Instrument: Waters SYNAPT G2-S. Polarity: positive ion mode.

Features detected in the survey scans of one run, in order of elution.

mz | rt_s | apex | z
519.125 | 8 | 5.7e2 | -
688.188 | 8 | 8.2e2 | -
444.050 | 8 | 4.8e2 | -
1169.315 | 9 | 8.7e2 | -
447.122 | 9 | 4.0e2 | -
503.038 | 10 | 4.5e2 | -
281.046 | 10 | 4.4e2 | -
1098.286 | 10 | 6.5e2 | -
984.239 | 10 | 3.7e2 | -
1099.308 | 10 | 4.8e2 | -
336.092 | 11 | 6.2e2 | -
1132.293 | 11 | 4.3e2 | -
951.269 | 11 | 4.5e2 | -
1097.285 | 12 | 8.2e2 | -
1172.329 | 18 | 3.7e2 | -
836.219 | 19 | 8.5e2 | -
362.361 | 19 | 5.1e2 | -
835.208 | 19 | 8.0e2 | -
252.033 | 19 | 5.0e2 | -
107.014 | 19 | 4.3e2 | -
876.251 | 20 | 8.0e2 | -
230.243 | 20 | 4.6e2 | -
237.053 | 20 | 7.1e2 | -
92.999 | 20 | 5.7e2 | -
250.073 | 21 | 3.9e2 | -
346.167 | 21 | 3.8e2 | -
464.975 | 21 | 4.4e2 | -
340.040 | 21 | 4.2e2 | -
688.192 | 22 | 6.8e2 | -
448.042 | 22 | 5.5e2 | -
1098.305 | 22 | 5.0e2 | -
1171.329 | 22 | 6.8e2 | -
910.243 | 22 | 6.7e2 | -
733.984 | 22 | 3.9e2 | -
237.020 | 22 | 4.4e2 | -
802.227 | 22 | 5.4e2 | -
497.049 | 23 | 7.2e2 | -
1058.274 | 23 | 6.4e2 | -
355.063 | 27 | 6.9e2 | -
877.249 | 27 | 5.4e2 | 1
